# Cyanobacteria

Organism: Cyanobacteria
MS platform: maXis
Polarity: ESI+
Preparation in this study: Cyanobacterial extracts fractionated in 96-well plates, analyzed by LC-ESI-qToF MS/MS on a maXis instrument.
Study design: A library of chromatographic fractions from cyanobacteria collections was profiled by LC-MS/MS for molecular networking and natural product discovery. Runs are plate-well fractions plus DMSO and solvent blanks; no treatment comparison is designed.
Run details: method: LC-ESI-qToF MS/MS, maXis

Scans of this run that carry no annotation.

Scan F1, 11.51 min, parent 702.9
87.0 12
124.7 9
146.8 9
159.0 35
227.0 100
234.2 10
283.9 9
294.9 13
362.9 38
430.9 66
498.9 18
566.9 21
567.9 11
597.4 9
699.5 14
700.8 14
702.5 10
702.6 13

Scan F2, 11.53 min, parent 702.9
91.0 9
146.1 8
159.0 53
227.0 100
227.1 10
228.0 8
263.1 8
294.9 12
355.8 8
362.9 45
430.9 47
431.9 20
498.9 22
559.9 9
566.9 18
636.4 8
700.6 13
702.8 10

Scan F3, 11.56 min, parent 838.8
91.0 9
155.1 9
159.0 22
227.0 100
294.9 10
362.9 29
430.9 79
432.9 9
498.9 34
566.9 49
567.9 17
585.4 8
634.9 31
702.9 44
703.9 11
770.8 20
838.6 9
838.8 10

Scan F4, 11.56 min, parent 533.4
159.0 42
201.9 19
227.0 100
243.9 18
285.3 37
285.8 18
315.8 19
354.4 20
407.5 18
414.4 17
438.5 17
463.2 17
495.3 18
530.5 34
531.2 18
531.4 49
531.5 32
533.4 84

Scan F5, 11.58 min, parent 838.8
159.0 24
227.0 100
294.9 11
362.9 32
430.9 56
431.9 11
494.6 13
498.9 25
566.9 59
567.9 9
568.9 8
632.8 8
634.9 12
702.9 76
723.5 9
770.9 24
835.6 10
836.7 9

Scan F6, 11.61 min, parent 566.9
60.3 6
159.0 27
196.9 7
226.9 97
228.0 6
269.3 6
294.9 31
362.9 97
430.9 100
431.9 6
498.9 7
522.3 5
522.6 6
561.4 8
562.4 6
564.4 10
564.6 6
566.6 21

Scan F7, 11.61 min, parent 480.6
227.0 4
228.3 5
253.9 4
257.3 5
313.2 5
344.8 4
347.2 5
354.9 4
381.3 5
413.3 4
420.9 4
433.0 4
441.1 5
477.4 4
478.5 4
480.3 4
480.5 100
480.7 5

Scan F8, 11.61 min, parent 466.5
159.0 5
226.9 9
228.0 5
242.3 11
403.4 4
463.3 4
463.4 8
464.3 7
464.4 5
464.5 8
464.7 5
466.3 5
466.5 100

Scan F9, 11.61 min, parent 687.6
227.0 9
228.0 9
243.9 7
310.3 16
311.3 7
375.3 11
381.3 7
403.4 6
465.2 11
466.3 6
523.6 6
550.0 7
577.4 14
620.4 6
685.4 59
685.6 9
687.4 12
687.6 100

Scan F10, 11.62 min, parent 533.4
123.1 14
159.0 16
188.1 17
227.0 39
270.3 26
280.3 15
282.3 14
284.3 23
284.3 14
433.2 14
453.8 22
454.8 16
530.5 42
531.4 26
531.5 21
533.3 21
533.4 100
533.6 18

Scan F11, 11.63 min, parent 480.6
174.9 7
175.0 5
185.9 6
227.0 9
227.2 5
242.9 5
280.3 5
280.9 5
282.3 5
305.8 5
417.1 5
465.4 5
477.2 5
478.5 4
480.3 5
480.4 5
480.5 100
480.7 6

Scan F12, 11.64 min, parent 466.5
159.0 7
217.9 6
224.2 7
226.2 6
227.0 13
228.0 7
298.3 7
332.2 6
368.4 8
401.0 6
463.4 4
464.4 7
464.5 7
465.0 6
466.3 6
466.5 100

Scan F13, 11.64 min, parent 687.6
159.0 15
173.2 8
226.9 12
253.2 8
263.1 11
310.3 13
382.4 13
404.3 10
430.9 11
447.3 8
556.8 9
566.9 9
577.4 18
685.0 8
685.4 69
687.4 8
687.5 16
687.6 100

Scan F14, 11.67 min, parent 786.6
159.0 34
227.0 65
261.1 20
279.1 62
297.1 21
362.9 28
430.9 22
498.9 20
566.9 22
647.9 21
651.9 18
719.9 34
729.5 24
730.5 19
783.6 24
784.1 19
784.6 40
786.6 100

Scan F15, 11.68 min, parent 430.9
84.3 2
91.0 2
108.4 2
130.1 2
159.0 14
160.0 4
226.9 2
227.0 100
227.0 2
227.1 3
228.0 10
229.0 5
294.9 4
312.0 2
320.9 3
362.9 7
428.7 2
429.3 4

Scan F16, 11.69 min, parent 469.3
128.1 7
155.0 8
171.0 9
172.1 12
189.0 7
224.9 7
242.3 11
329.2 6
337.0 8
395.2 8
466.1 8
466.5 98
466.8 15
467.2 6
467.5 57
469.3 100
469.5 7
469.5 7

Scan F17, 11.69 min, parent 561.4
226.9 4
289.9 5
328.9 8
352.9 6
362.9 5
422.9 6
501.4 11
501.4 6
504.4 6
521.0 5
523.8 6
558.6 30
559.4 23
559.4 11
559.6 13
559.9 5
561.4 100
561.5 6

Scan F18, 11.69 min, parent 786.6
91.0 14
112.0 15
159.0 34
226.9 100
242.9 21
279.1 67
291.2 14
297.1 22
362.9 17
430.9 40
431.9 14
566.9 21
651.9 24
677.5 14
729.5 26
784.6 47
786.6 80
786.8 18

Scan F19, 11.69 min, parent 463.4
86.2 22
159.0 22
190.9 23
227.0 100
252.9 20
259.0 24
309.0 24
337.9 24
362.9 17
402.3 21
430.9 22
460.3 20
460.8 24
461.3 23
461.4 21
461.4 17
463.3 18
463.4 46

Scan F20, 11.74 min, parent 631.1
159.0 16
192.1 7
227.0 60
294.9 8
299.2 7
349.2 7
352.8 9
361.8 8
362.9 83
363.9 12
420.9 7
430.9 100
498.9 26
561.4 8
566.9 16
601.5 7
629.6 10
631.1 43

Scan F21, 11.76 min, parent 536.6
172.1 9
186.2 9
207.1 9
227.0 10
268.3 10
268.9 9
270.3 9
284.3 14
336.9 9
395.3 9
438.0 9
465.1 9
533.4 22
533.6 11
533.8 11
534.4 10
536.6 83
536.6 100

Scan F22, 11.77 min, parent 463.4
159.0 80
161.0 25
226.9 100
228.9 22
240.3 21
294.9 23
326.9 19
356.7 24
362.3 33
385.2 24
397.5 21
424.1 24
461.4 24
461.5 32
461.8 21
463.3 31
463.3 23
463.4 36

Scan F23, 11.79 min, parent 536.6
200.9 9
201.0 12
254.3 11
284.3 10
318.8 9
480.5 7
489.8 13
506.8 8
518.6 8
520.6 7
533.3 7
533.4 14
534.4 10
534.6 12
534.8 7
536.5 7
536.6 100
536.6 45

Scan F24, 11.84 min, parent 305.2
120.3 9
181.1 11
235.1 5
236.1 8
239.2 8
285.0 7
294.5 9
303.1 5
303.2 10
305.1 8
305.2 100

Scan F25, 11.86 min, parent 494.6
227.0 1
242.3 1
270.3 1
362.9 1
492.5 1
494.6 100

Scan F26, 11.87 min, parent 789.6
189.1 13
227.0 25
233.1 23
251.1 15
261.1 13
279.1 42
280.1 17
297.1 17
446.9 12
447.9 17
505.3 15
674.5 11
678.4 11
729.5 13
730.5 12
786.6 14
787.6 11
789.6 100

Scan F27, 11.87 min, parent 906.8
159.0 13
227.0 100
228.0 13
261.1 11
294.9 12
362.9 43
430.9 27
431.9 11
498.9 17
566.9 20
634.9 45
702.9 18
770.9 25
837.6 11
883.3 13
904.6 14
904.7 15
906.7 11

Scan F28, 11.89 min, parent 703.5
145.8 2
159.0 10
160.0 3
227.0 26
294.9 3
362.9 4
367.1 3
430.9 17
479.3 7
480.3 3
498.9 4
566.9 4
591.4 37
592.4 13
593.4 3
634.9 3
643.5 2
703.5 100

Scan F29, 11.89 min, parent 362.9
56.3 5
91.0 7
119.1 4
124.0 4
159.0 82
161.0 3
227.0 100
228.0 6
237.6 4
293.0 4
294.9 4
295.1 6
342.5 5
361.1 4
361.2 8
361.2 8
363.2 4
363.2 9

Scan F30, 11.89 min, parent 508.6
104.9 3
130.1 3
159.0 3
242.3 3
243.9 3
256.3 7
257.3 3
268.3 3
286.0 3
319.2 3
324.9 3
440.7 3
467.5 4
479.5 3
505.5 9
506.4 3
506.5 6
508.6 100

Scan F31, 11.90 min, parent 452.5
201.8 6
221.1 7
227.0 8
228.3 7
248.5 6
278.8 8
343.1 7
413.3 9
450.2 6
450.8 10
451.0 7
452.3 8
452.5 100
452.8 7

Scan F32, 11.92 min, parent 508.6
55.2 4
125.5 5
135.1 5
171.0 5
226.9 5
239.2 6
256.3 7
257.3 4
266.0 4
269.9 5
420.8 5
471.1 5
475.8 5
482.0 5
505.3 5
506.6 12
508.6 100
508.8 8

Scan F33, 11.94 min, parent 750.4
159.0 7
226.9 11
263.1 6
430.9 7
524.4 6
557.3 6
656.3 10
657.0 8
693.6 9
709.4 100
709.5 9
710.4 77
710.5 7
711.4 66
712.4 13
746.9 11
747.8 6
750.6 8

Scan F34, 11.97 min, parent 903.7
159.0 13
227.0 100
294.9 13
362.9 21
430.9 19
456.9 9
466.2 8
483.5 12
498.9 11
522.8 10
566.9 27
634.9 13
635.9 10
702.9 24
770.9 15
900.6 9
901.2 12
903.7 10

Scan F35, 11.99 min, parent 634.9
159.0 36
227.0 74
228.0 9
268.3 6
294.5 5
294.9 10
310.3 8
362.9 100
363.9 9
430.9 57
431.9 9
498.9 12
551.9 5
566.9 18
567.9 7
631.4 5
632.4 6
634.9 7

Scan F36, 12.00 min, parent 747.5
227.0 8
251.1 4
310.3 3
494.6 2
653.3 2
693.3 5
694.3 3
709.4 100
710.3 2
710.4 31
711.4 27
711.5 3
712.4 3
745.6 2
745.6 3
745.8 5
747.5 9
747.8 5

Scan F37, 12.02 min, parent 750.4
227.0 5
653.3 2
694.4 2
709.4 100
710.4 52
711.4 55
712.4 23
713.4 7
747.5 4
747.8 2
748.5 3
750.4 3

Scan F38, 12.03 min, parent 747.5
227.0 4
251.1 5
494.6 3
653.3 2
693.3 10
694.4 2
695.3 2
709.4 100
710.4 41
711.4 40
712.4 2
745.8 2
747.5 7
747.8 4

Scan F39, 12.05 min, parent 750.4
653.3 3
693.3 6
695.3 3
709.4 100
710.4 39
711.4 52
712.4 23
713.4 3
750.4 2

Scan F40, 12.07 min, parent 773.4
147.1 12
159.0 20
227.0 100
228.0 15
345.2 11
362.9 26
417.0 25
430.9 30
473.1 14
494.6 18
498.9 20
566.9 26
591.4 11
634.9 15
703.5 20
704.5 22
770.8 12
773.4 50

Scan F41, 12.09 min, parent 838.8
159.0 18
227.0 100
294.9 18
295.9 7
362.9 35
430.9 60
431.9 8
498.9 16
566.9 62
567.0 7
567.9 17
634.9 29
702.9 53
703.5 8
704.5 8
770.8 8
837.2 8
838.8 8

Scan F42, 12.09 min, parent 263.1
85.5 4
110.2 4
125.9 4
125.9 5
130.8 4
148.3 4
181.0 6
186.9 5
191.0 4
211.8 4
215.9 4
219.9 4
221.1 5
261.1 52
261.2 5
263.1 100
263.2 21
263.2 5

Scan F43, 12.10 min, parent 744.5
159.0 9
159.1 6
223.1 7
226.9 15
233.1 8
251.1 14
269.1 6
305.3 6
351.1 7
362.9 10
430.9 9
575.4 7
680.1 7
702.9 6
709.4 100
709.5 6
744.5 15
744.8 12

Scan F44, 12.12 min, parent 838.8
159.0 19
227.0 100
228.0 13
243.9 8
362.9 26
430.9 38
498.9 23
532.9 7
566.9 49
567.9 9
634.9 27
635.9 13
637.3 9
702.9 30
703.9 14
770.9 11
798.3 9
838.8 8

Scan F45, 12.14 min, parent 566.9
159.0 25
227.0 100
278.3 5
284.3 5
294.9 40
362.9 90
363.9 12
380.4 6
396.5 5
430.9 66
432.9 6
498.9 6
520.6 6
521.6 4
534.9 5
564.6 10
566.6 10
566.6 14

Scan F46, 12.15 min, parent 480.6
155.1 3
188.1 3
226.9 3
282.3 3
381.3 3
384.1 3
415.3 4
417.4 3
441.0 3
446.3 4
447.9 3
449.1 3
450.1 3
477.4 3
478.4 11
480.2 5
480.3 4
480.5 100

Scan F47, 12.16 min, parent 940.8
159.0 9
185.1 8
209.1 9
227.0 100
282.2 9
294.9 12
362.9 25
430.9 15
481.5 10
498.9 9
523.6 10
566.9 9
634.9 29
641.1 9
702.9 25
770.8 13
856.9 10
938.8 9

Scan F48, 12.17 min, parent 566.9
159.0 21
227.0 80
228.0 8
282.3 8
294.9 35
362.9 100
363.9 6
364.9 10
410.4 8
430.9 77
431.9 11
432.9 5
498.9 11
533.3 8
562.4 6
564.4 6
566.6 11
566.9 9

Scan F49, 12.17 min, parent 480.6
190.9 6
200.0 6
229.2 8
254.3 9
256.3 7
258.3 11
277.0 6
277.2 6
320.9 6
327.0 6
419.3 6
447.3 7
451.3 7
459.3 6
477.4 8
478.5 5
480.5 100

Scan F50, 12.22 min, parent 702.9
57.4 6
134.2 6
159.0 38
207.2 7
227.0 100
289.1 11
294.9 15
345.2 38
346.2 6
362.9 25
430.9 47
495.3 13
498.9 13
551.3 9
566.9 11
591.4 15
592.4 11
699.5 7

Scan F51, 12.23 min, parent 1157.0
179.1 7
227.0 16
362.9 16
491.4 6
494.6 100
495.5 5
495.6 45
496.6 14
498.9 13
515.9 7
532.0 5
616.2 6
685.5 18
686.4 8
748.3 5
840.7 6
991.3 5
1157.0 14

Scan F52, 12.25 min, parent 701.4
139.0 8
159.0 36
168.7 8
199.1 9
227.0 100
289.1 8
346.2 13
362.9 36
430.9 86
481.3 9
498.9 20
566.9 11
591.4 32
685.4 9
686.4 12
699.6 11
701.4 70
701.6 9

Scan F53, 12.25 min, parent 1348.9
226.9 3
430.9 2
502.3 3
569.7 2
645.9 2
671.5 2
680.9 2
685.4 100
685.5 3
686.4 50
687.4 18
687.5 3
688.4 3
702.9 2
703.4 3
1178.8 2
1324.0 2
1348.9 13

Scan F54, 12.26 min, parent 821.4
159.0 8
161.1 22
162.1 6
163.1 9
164.1 5
227.0 7
282.3 5
395.3 5
430.9 7
456.8 6
488.8 6
685.4 100
685.6 5
686.4 58
687.4 16
688.4 7
753.4 9
817.6 5

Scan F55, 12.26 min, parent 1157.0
227.0 21
249.4 4
352.9 4
362.9 6
430.9 8
430.9 4
491.4 7
494.6 100
495.6 28
496.6 10
498.9 15
515.9 5
663.5 5
685.4 7
686.4 4
702.9 4
997.7 4
1157.0 10

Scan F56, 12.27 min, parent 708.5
227.0 10
383.1 3
430.9 4
439.2 9
440.2 6
495.3 32
496.3 14
551.3 25
552.3 9
607.4 15
608.4 5
663.5 72
664.5 49
665.5 9
666.5 4
687.5 4
688.5 4
708.5 100

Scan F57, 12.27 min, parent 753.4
159.0 6
227.0 4
228.0 4
653.3 4
685.4 100
686.4 50
687.4 17
693.3 5
695.3 4
703.4 4
703.4 3
709.4 54
710.4 44
711.4 56
712.4 23
713.4 7
753.4 11
753.5 3

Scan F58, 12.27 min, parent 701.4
45.5 6
159.0 28
227.0 42
289.1 6
293.1 5
294.9 7
361.1 8
362.9 9
430.9 56
462.3 6
492.4 6
498.9 10
551.3 5
566.9 21
591.4 8
685.4 9
699.6 5
701.4 100

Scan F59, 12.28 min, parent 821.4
135.1 7
161.1 13
163.1 6
227.0 6
242.9 4
461.3 4
488.8 4
489.3 4
489.8 4
498.9 4
525.4 4
685.4 100
685.5 6
686.4 25
686.6 4
687.4 16
688.4 4
707.6 4

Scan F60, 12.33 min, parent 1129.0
226.9 11
243.9 5
347.0 5
362.9 14
391.2 5
430.9 7
447.9 6
456.8 5
466.5 100
467.5 48
468.5 11
498.9 9
634.9 5
685.4 5
686.4 7
702.9 5
881.5 6
1129.0 7

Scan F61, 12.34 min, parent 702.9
159.0 65
227.0 100
228.0 12
294.0 8
296.9 10
347.5 9
362.9 44
430.9 95
439.2 8
479.3 18
495.3 9
498.9 41
551.3 11
566.9 30
591.4 15
592.4 13
700.7 11
702.7 8

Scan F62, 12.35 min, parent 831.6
77.0 8
159.0 7
268.1 8
298.9 7
355.0 7
362.9 8
363.9 9
403.3 7
420.9 7
519.3 7
562.9 7
608.3 14
634.9 14
701.5 7
719.5 17
720.5 18
721.5 7
831.6 100

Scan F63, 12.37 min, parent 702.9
159.0 17
227.0 49
229.0 5
294.9 6
362.9 30
430.9 100
431.9 18
432.9 6
439.2 5
479.3 6
498.9 19
499.9 6
566.9 33
591.4 10
592.4 5
634.9 6
702.6 7
702.6 5

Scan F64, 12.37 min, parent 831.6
84.8 8
216.9 16
227.0 26
228.0 9
321.2 8
352.9 8
362.9 16
404.4 8
430.9 12
499.4 8
533.6 9
607.4 8
624.9 12
719.5 18
720.5 12
762.3 8
775.5 9
831.6 100

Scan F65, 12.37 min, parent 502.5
159.0 7
182.9 8
227.0 21
228.0 8
229.0 17
298.9 9
299.0 7
320.9 7
322.3 7
363.9 7
458.1 7
478.8 9
495.3 8
499.3 7
499.4 9
500.5 81
502.5 100
502.7 7

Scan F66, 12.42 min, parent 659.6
149.1 8
154.1 8
180.1 8
183.0 7
227.0 16
229.0 9
322.1 8
404.9 10
410.5 10
425.1 9
489.3 8
496.3 9
592.8 8
616.6 8
621.4 7
642.0 8
656.5 9
659.6 100

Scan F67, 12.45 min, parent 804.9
90.9 14
146.1 39
159.0 26
218.9 10
227.0 100
294.9 14
302.1 10
362.9 39
365.0 10
377.1 13
430.9 24
431.9 11
544.9 10
627.9 10
634.9 12
702.9 13
770.9 10
775.9 13

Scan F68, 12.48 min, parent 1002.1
192.1 5
226.9 15
252.9 9
321.9 7
362.9 12
456.8 6
494.6 100
495.6 28
496.6 7
514.9 6
522.6 45
523.6 22
524.6 8
566.9 7
618.8 6
694.8 6
702.9 8
919.2 7

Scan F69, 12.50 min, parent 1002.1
227.0 16
326.9 8
362.9 9
387.0 8
397.2 7
430.9 13
447.9 7
494.6 100
495.2 7
495.6 33
496.6 7
498.9 7
520.6 11
522.6 57
523.6 22
524.6 9
702.9 10
917.4 7

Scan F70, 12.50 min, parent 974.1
159.0 7
227.0 58
294.9 10
362.9 40
430.9 23
466.5 98
467.5 31
468.5 10
494.6 100
495.6 36
496.6 11
508.5 9
566.9 10
634.9 10
702.9 9
770.9 23
771.9 7
838.8 11

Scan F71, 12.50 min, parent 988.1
159.0 20
180.2 14
227.0 38
263.1 10
430.9 17
447.9 18
476.4 13
480.5 56
481.5 27
489.9 12
498.9 23
508.5 100
509.5 19
510.6 27
522.6 13
523.6 12
850.1 10
909.6 10
